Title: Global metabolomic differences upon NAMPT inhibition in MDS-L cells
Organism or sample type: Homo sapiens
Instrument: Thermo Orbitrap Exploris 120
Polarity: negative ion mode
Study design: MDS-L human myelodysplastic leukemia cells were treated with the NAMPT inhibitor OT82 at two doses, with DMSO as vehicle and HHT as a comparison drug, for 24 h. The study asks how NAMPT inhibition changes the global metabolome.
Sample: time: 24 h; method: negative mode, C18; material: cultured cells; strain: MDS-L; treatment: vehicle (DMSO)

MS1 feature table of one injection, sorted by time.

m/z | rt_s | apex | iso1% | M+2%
225.161 | 107 | 7.0e4 | - | -
369.156 | 107 | 6.2e4 | - | -
457.208 | 107 | 4.9e4 | - | -
455.192 | 107 | 4.5e4 | - | -
411.166 | 107 | 4.3e4 | - | -
162.056 | 107 | 4.0e4 | - | -
309.134 | 107 | 3.8e4 | - | -
237.975 | 107 | 3.3e4 | - | -
441.177 | 107 | 3.3e4 | - | -
275.150 | 107 | 2.0e5 | - | -
165.056 | 107 | 1.3e5 | - | -
573.177 | 107 | 1.2e5 | - | -
255.124 | 107 | 1.2e5 | - | -
342.088 | 107 | 9.1e4 | - | -
122.025 | 107 | 8.1e4 | - | -
399.166 | 107 | 6.6e4 | - | -
413.182 | 107 | 6.2e4 | - | -
231.160 | 107 | 6.1e4 | - | -
356.103 | 107 | 5.3e4 | - | -
427.197 | 107 | 5.0e4 | - | -
443.229 | 107 | 5.0e4 | - | -
485.203 | 107 | 4.5e4 | - | -
469.208 | 107 | 4.3e4 | - | -
425.181 | 107 | 4.2e4 | - | -
429.177 | 107 | 3.8e4 | - | -
311.981 | 107 | 3.8e4 | - | -
207.066 | 107 | 3.5e4 | - | -
473.203 | 107 | 3.4e4 | - | -
415.161 | 107 | 3.2e4 | - | -
227.129 | 108 | 2.0e5 | - | -
285.171 | 108 | 1.2e5 | - | -
99.009 | 108 | 5.8e4 | - | -
397.187 | 108 | 5.5e4 | - | -
244.985 | 108 | 5.2e4 | - | -
443.192 | 108 | 4.9e4 | - | -
471.224 | 108 | 4.3e4 | - | -
203.129 | 108 | 3.6e4 | - | -
499.219 | 108 | 3.5e4 | - | -
348.130 | 108 | 3.0e4 | - | -
223.098 | 108 | 2.8e4 | - | -
236.096 | 108 | 2.4e5 | - | -
234.064 | 108 | 1.2e5 | - | -
262.976 | 108 | 9.2e4 | - | -
236.977 | 108 | 6.6e4 | - | -
287.186 | 108 | 5.3e4 | - | -
277.123 | 108 | 5.0e4 | - | -
441.213 | 108 | 4.9e4 | - | -
205.072 | 108 | 4.6e4 | - | -
411.202 | 108 | 4.4e4 | - | -
439.197 | 108 | 4.3e4 | - | -
146.963 | 108 | 3.1e4 | - | -
257.139 | 108 | 3.2e5 | 15 | -
456.181 | 108 | 3.0e5 | - | -
338.245 | 108 | 1.7e5 | - | -
269.139 | 108 | 1.7e5 | - | -
283.155 | 108 | 1.2e5 | - | -
247.072 | 108 | 1.1e5 | - | -
193.090 | 108 | 6.2e4 | - | -
381.132 | 108 | 5.7e4 | - | -
427.234 | 108 | 4.5e4 | - | -
473.239 | 108 | 3.7e4 | - | -
277.129 | 108 | 3.5e4 | - | -
483.224 | 108 | 3.5e4 | - | -
173.118 | 108 | 3.5e5 | 11 | -
511.350 | 108 | 3.0e5 | 33 | -
245.139 | 108 | 2.7e5 | - | -
301.166 | 108 | 2.4e5 | - | -
519.149 | 108 | 1.1e5 | - | -
451.329 | 108 | 9.8e4 | - | -
323.090 | 108 | 9.3e4 | - | -
413.218 | 108 | 7.1e4 | - | -
483.152 | 108 | 7.0e4 | - | -
122.025 | 108 | 6.2e4 | - | -
357.107 | 108 | 4.4e4 | - | -
457.244 | 108 | 3.5e4 | - | -
261.098 | 108 | 3.2e4 | - | -
382.129 | 108 | 3.2e4 | - | -
263.114 | 108 | 3.1e4 | - | -
497.334 | 109 | 3.0e5 | - | -
268.983 | 109 | 2.7e5 | - | -
273.134 | 109 | 1.9e5 | - | -
312.973 | 109 | 1.7e5 | - | -
627.409 | 109 | 1.6e5 | - | -
289.166 | 109 | 1.1e5 | - | -
610.419 | 109 | 1.1e5 | - | -
285.126 | 109 | 8.1e4 | - | -
347.135 | 109 | 7.1e4 | - | -
301.202 | 109 | 6.5e4 | - | -
219.088 | 109 | 6.1e4 | - | -
383.207 | 109 | 4.6e4 | - | -
195.066 | 109 | 4.3e4 | - | -
353.197 | 109 | 4.2e4 | - | -
125.024 | 109 | 3.9e4 | - | -
455.229 | 109 | 3.5e4 | - | -
289.093 | 109 | 3.4e4 | - | -
345.155 | 109 | 2.9e5 | 16 | -
273.127 | 109 | 2.7e5 | - | -
287.114 | 109 | 2.4e5 | - | -
303.145 | 109 | 1.7e5 | - | -
682.349 | 109 | 1.3e5 | - | -
355.110 | 109 | 1.3e5 | - | -
156.991 | 109 | 1.1e5 | - | -
180.056 | 109 | 8.6e4 | - | -
71.014 | 109 | 7.5e4 | - | -
301.121 | 109 | 7.5e4 | - | -
713.474 | 109 | 7.1e4 | - | -
162.046 | 109 | 6.9e4 | - | -
258.171 | 109 | 5.7e4 | - | -
128.035 | 109 | 5.7e4 | - | -
207.103 | 109 | 5.5e4 | - | -
559.276 | 109 | 5.4e4 | - | -
453.212 | 109 | 5.0e4 | - | -
337.106 | 109 | 4.9e4 | - | -
350.109 | 109 | 4.1e4 | - | -
117.056 | 109 | 3.5e4 | - | -
389.182 | 109 | 1.6e5 | 30 | -
279.127 | 109 | 1.5e5 | - | -
259.119 | 109 | 1.3e5 | - | -
262.096 | 109 | 1.2e5 | - | -
207.051 | 109 | 7.7e4 | - | -
213.077 | 109 | 6.8e4 | - | -
498.289 | 109 | 6.5e4 | - | -
281.143 | 109 | 5.6e4 | - | -
281.139 | 109 | 5.3e4 | - | -
181.053 | 109 | 5.2e4 | - | -
163.025 | 109 | 5.1e4 | - | -
191.056 | 109 | 4.2e4 | - | -
405.176 | 109 | 4.1e4 | - | -
385.223 | 109 | 4.0e4 | - | -
128.961 | 109 | 3.9e4 | - | -
115.076 | 110 | 3.1e5 | - | -
157.069 | 110 | 1.5e5 | - | -
243.124 | 110 | 1.4e5 | - | -
303.109 | 110 | 9.9e4 | - | -
448.307 | 110 | 8.1e4 | - | -
379.153 | 110 | 7.8e4 | - | -
211.061 | 110 | 7.7e4 | - | -
345.119 | 110 | 6.2e4 | - | -
245.176 | 110 | 6.1e4 | - | -
469.244 | 110 | 2.9e4 | - | -
365.137 | 110 | 1.8e5 | - | -
363.060 | 110 | 1.1e5 | - | -
389.218 | 110 | 1.1e5 | - | -
377.182 | 110 | 1.0e5 | - | -
122.025 | 110 | 8.9e4 | - | -
305.124 | 110 | 8.6e4 | - | -
181.087 | 110 | 8.0e4 | - | -
351.122 | 110 | 6.1e4 | - | -
392.156 | 110 | 5.5e4 | - | -
377.076 | 110 | 5.4e4 | - | -
241.057 | 110 | 3.4e4 | - | -
329.161 | 110 | 3.9e5 | 19 | -
303.051 | 110 | 2.3e5 | - | -
175.080 | 110 | 2.3e5 | - | -
375.166 | 110 | 1.8e5 | - | -
289.129 | 110 | 1.5e5 | - | -
93.001 | 110 | 1.2e5 | - | -
249.153 | 110 | 1.1e5 | - | -
325.148 | 110 | 8.2e4 | - | -
119.035 | 110 | 8.1e4 | - | -
389.145 | 110 | 7.2e4 | - | -
209.082 | 110 | 5.8e4 | - | -
318.011 | 110 | 5.7e4 | - | -
309.111 | 110 | 5.2e4 | - | -
116.035 | 110 | 3.5e4 | - | -
300.043 | 110 | 2.6e5 | - | -
185.082 | 110 | 2.4e5 | - | -
377.022 | 110 | 1.9e5 | - | -
359.135 | 110 | 1.4e5 | - | -
273.098 | 110 | 1.3e5 | - | -
303.181 | 110 | 9.6e4 | - | -
197.118 | 110 | 9.0e4 | - | -
315.109 | 110 | 8.6e4 | - | -
367.032 | 110 | 8.5e4 | - | -
267.160 | 110 | 8.0e4 | - | -
311.113 | 110 | 6.7e4 | - | -
349.106 | 110 | 6.4e4 | - | -
344.979 | 110 | 5.9e4 | - | -
135.045 | 110 | 5.5e4 | - | -
291.145 | 110 | 5.5e4 | - | -
209.004 | 110 | 5.0e4 | - | -
259.082 | 110 | 4.5e4 | - | -
380.156 | 110 | 4.5e4 | - | -
235.101 | 110 | 4.4e4 | - | -
177.040 | 110 | 4.0e4 | - | -
263.060 | 110 | 3.7e4 | - | -
267.073 | 111 | 2.7e5 | - | -
363.166 | 111 | 1.5e5 | - | -
329.124 | 111 | 1.3e5 | - | -
175.062 | 111 | 1.3e5 | - | -
343.176 | 111 | 1.2e5 | - | -
307.095 | 111 | 1.2e5 | - | -
269.103 | 111 | 9.9e4 | - | -
353.137 | 111 | 9.2e4 | - | -
433.208 | 111 | 8.6e4 | - | -
297.171 | 111 | 8.4e4 | - | -
321.111 | 111 | 7.8e4 | - | -
199.098 | 111 | 7.2e4 | - | -
380.050 | 111 | 6.5e4 | - | -
183.066 | 111 | 5.3e4 | - | -
367.134 | 111 | 4.6e4 | - | -
271.119 | 111 | 3.7e5 | 13 | -
387.202 | 111 | 2.9e5 | 22 | -
259.155 | 111 | 2.7e5 | - | -
353.032 | 111 | 2.4e5 | - | -
87.009 | 111 | 2.2e5 | - | -
271.155 | 111 | 1.5e5 | - | -
423.179 | 111 | 1.5e5 | - | -
355.029 | 111 | 1.1e5 | - | -
587.307 | 111 | 1.1e5 | - | -
394.976 | 111 | 1.1e5 | - | -
381.047 | 111 | 7.9e4 | - | -
293.080 | 111 | 7.3e4 | - | -
251.129 | 111 | 6.6e4 | - | -
427.219 | 111 | 6.5e4 | - | -
450.198 | 111 | 5.6e4 | - | -
449.150 | 111 | 4.7e4 | - | -
357.014 | 111 | 4.5e4 | - | -
437.195 | 111 | 4.3e4 | - | -
257.103 | 111 | 3.4e5 | - | -
343.140 | 111 | 2.9e5 | 22 | -
345.050 | 111 | 2.5e5 | - | -
241.108 | 111 | 2.4e5 | - | -
297.135 | 111 | 2.2e5 | - | -
333.156 | 111 | 1.5e5 | - | -
445.245 | 111 | 1.3e5 | - | -
379.117 | 111 | 1.1e5 | - | -
131.035 | 111 | 9.2e4 | - | -
87.045 | 111 | 9.0e4 | - | -
313.202 | 111 | 6.7e4 | - | -
163.077 | 111 | 6.7e4 | - | -
355.212 | 111 | 5.7e4 | - | -
437.158 | 111 | 5.2e4 | - | -
117.056 | 111 | 4.3e4 | - | -
317.161 | 111 | 3.9e5 | 16 | -
324.179 | 111 | 2.7e5 | - | -
321.081 | 111 | 2.1e5 | - | -
403.234 | 111 | 2.0e5 | - | -
357.155 | 111 | 1.8e5 | 27 | -
327.164 | 111 | 1.7e5 | - | -
264.158 | 111 | 1.6e5 | - | -
278.153 | 111 | 1.4e5 | - | -
300.135 | 111 | 1.4e5 | - | -
305.161 | 111 | 1.4e5 | - | -
225.150 | 111 | 1.2e5 | - | -
429.213 | 111 | 1.2e5 | - | -
403.161 | 111 | 8.9e4 | - | -
195.103 | 111 | 8.9e4 | - | -
302.132 | 111 | 7.4e4 | - | -
572.211 | 111 | 6.8e4 | - | -
186.122 | 111 | 6.1e4 | - | -
223.101 | 111 | 5.5e4 | - | -
333.111 | 111 | 5.5e4 | - | -
409.163 | 111 | 4.6e4 | - | -
76.969 | 111 | 4.4e4 | - | -
76.970 | 111 | 4.2e4 | - | -
282.083 | 111 | 4.2e4 | - | -
309.093 | 111 | 3.6e4 | - | -
111.020 | 111 | 3.2e4 | - | -
117.929 | 112 | 3.9e5 | - | -
302.073 | 112 | 2.9e5 | - | -
339.003 | 112 | 2.6e5 | 25 | 24
201.113 | 112 | 2.4e5 | - | -
209.155 | 112 | 1.7e5 | - | -
401.182 | 112 | 1.5e5 | - | -
281.088 | 112 | 1.4e5 | - | -
155.071 | 112 | 1.3e5 | - | -
273.171 | 112 | 1.2e5 | - | -
329.197 | 112 | 1.2e5 | - | -
357.192 | 112 | 1.2e5 | - | -
227.092 | 112 | 1.0e5 | - | -
493.230 | 112 | 9.9e4 | - | -
361.150 | 112 | 9.7e4 | - | -
269.176 | 112 | 8.7e4 | - | -
222.067 | 112 | 8.6e4 | - | -
355.018 | 112 | 8.2e4 | - | -
339.163 | 112 | 7.7e4 | - | -
461.239 | 112 | 7.0e4 | - | -
167.071 | 112 | 6.5e4 | - | -
375.130 | 112 | 6.0e4 | - | -
223.098 | 112 | 5.9e4 | - | -
294.083 | 112 | 5.9e4 | - | -
169.051 | 112 | 5.6e4 | - | -
419.229 | 112 | 5.4e4 | - | -
116.072 | 112 | 5.3e4 | - | -
481.221 | 112 | 5.0e4 | - | -
308.099 | 112 | 4.9e4 | - | -
357.228 | 112 | 4.8e4 | - | -
406.135 | 112 | 4.8e4 | - | -
421.208 | 112 | 4.1e4 | - | -
97.030 | 112 | 4.0e4 | - | -
459.187 | 112 | 3.9e4 | - | -
223.134 | 112 | 3.8e4 | - | -
276.054 | 112 | 3.9e5 | - | -
278.051 | 112 | 1.6e5 | - | -
444.142 | 112 | 1.5e5 | - | -
122.025 | 112 | 1.0e5 | - | -
73.030 | 112 | 9.6e4 | - | -
459.260 | 112 | 9.0e4 | - | -
160.038 | 112 | 7.0e4 | - | -
419.192 | 112 | 7.0e4 | - | -
407.148 | 112 | 6.7e4 | - | -
142.975 | 112 | 6.1e4 | - | -
327.109 | 112 | 5.1e4 | - | -
411.179 | 112 | 4.9e4 | - | -
139.076 | 112 | 4.6e4 | - | -
151.076 | 112 | 4.1e4 | - | -
96.009 | 112 | 3.7e4 | - | -
135.045 | 112 | 1.7e5 | - | -
320.190 | 112 | 1.6e5 | - | -
343.125 | 112 | 1.1e5 | - | -
391.197 | 112 | 9.6e4 | - | -
311.150 | 112 | 9.0e4 | - | -
487.255 | 112 | 8.2e4 | - | -
445.138 | 112 | 7.9e4 | - | -
321.156 | 112 | 7.8e4 | - | -
353.160 | 112 | 6.4e4 | - | -
540.331 | 112 | 6.2e4 | - | -
353.179 | 112 | 5.3e4 | - | -
153.092 | 112 | 4.1e4 | - | -
241.145 | 113 | 3.2e5 | - | -
215.092 | 113 | 2.2e5 | - | -
317.197 | 113 | 2.2e5 | - | -
331.176 | 113 | 1.9e5 | - | -
375.202 | 113 | 1.8e5 | - | -
307.065 | 113 | 1.3e5 | - | -
113.024 | 113 | 1.2e5 | - | -
601.323 | 113 | 1.1e5 | - | -
341.161 | 113 | 1.0e5 | - | -
129.976 | 113 | 5.8e4 | - | -
111.045 | 113 | 5.6e4 | - | -
421.163 | 113 | 5.0e4 | - | -
311.186 | 113 | 5.0e4 | - | -
261.098 | 113 | 4.7e4 | - | -
247.155 | 113 | 4.4e4 | - | -
111.009 | 113 | 4.2e4 | - | -
349.186 | 113 | 4.0e4 | - | -
199.134 | 113 | 2.7e5 | - | -
121.030 | 113 | 2.3e5 | - | -
89.024 | 113 | 2.1e5 | - | -
194.906 | 113 | 1.3e5 | - | -
197.082 | 113 | 8.5e4 | - | -
456.973 | 113 | 8.5e4 | - | -
363.202 | 113 | 8.0e4 | - | -
295.137 | 113 | 7.5e4 | - | -
395.192 | 113 | 5.5e4 | - | -
194.989 | 113 | 5.4e4 | - | -
249.113 | 113 | 5.4e4 | - | -
114.020 | 113 | 5.1e4 | - | -
171.066 | 113 | 5.0e4 | - | -
391.153 | 113 | 4.8e4 | - | -
297.098 | 113 | 4.8e4 | - | -
136.863 | 113 | 4.3e4 | - | -
403.216 | 113 | 3.9e4 | - | -
102.957 | 113 | 1.8e5 | - | -
462.963 | 113 | 1.6e5 | - | -
295.119 | 113 | 1.4e5 | - | -
283.137 | 113 | 1.2e5 | - | -
253.108 | 113 | 1.1e5 | - | -
341.179 | 113 | 1.1e5 | - | -
177.092 | 113 | 8.4e4 | - | -
418.973 | 113 | 6.7e4 | - | -
405.213 | 113 | 6.5e4 | - | -
128.005 | 113 | 6.2e4 | - | -
121.944 | 113 | 5.5e4 | - | -
387.286 | 113 | 5.4e4 | - | -
341.124 | 113 | 5.3e4 | - | -
171.028 | 113 | 4.3e4 | - | -
501.234 | 113 | 3.9e4 | - | -
350.109 | 113 | 3.1e4 | - | -
315.145 | 113 | 2.9e5 | - | -
313.129 | 113 | 2.0e5 | - | -
433.244 | 113 | 1.0e5 | - | -
267.124 | 113 | 9.7e4 | - | -
225.077 | 113 | 7.1e4 | - | -
355.140 | 113 | 7.0e4 | - | -
379.197 | 113 | 5.4e4 | - | -
374.190 | 113 | 5.1e4 | - | -
377.137 | 113 | 4.6e4 | - | -
475.218 | 113 | 3.9e4 | - | -
257.176 | 114 | 3.4e5 | 20 | -
359.065 | 114 | 2.9e5 | - | -
476.979 | 114 | 1.6e5 | - | -
392.977 | 114 | 1.6e5 | - | -
299.113 | 114 | 1.3e5 | - | -
506.989 | 114 | 1.3e5 | - | -
283.119 | 114 | 1.2e5 | - | -
417.177 | 114 | 1.1e5 | - | -
151.040 | 114 | 9.5e4 | - | -
145.051 | 114 | 9.3e4 | - | -
146.025 | 114 | 9.3e4 | - | -
211.134 | 114 | 8.4e4 | - | -
255.010 | 114 | 6.3e4 | - | -
366.221 | 114 | 5.6e4 | - | -
99.008 | 114 | 5.4e4 | - | -
503.286 | 114 | 4.6e4 | - | -
84.991 | 114 | 4.4e4 | - | -
182.989 | 114 | 3.0e5 | - | -
359.171 | 114 | 2.7e5 | 21 | -
301.129 | 114 | 2.3e5 | - | -
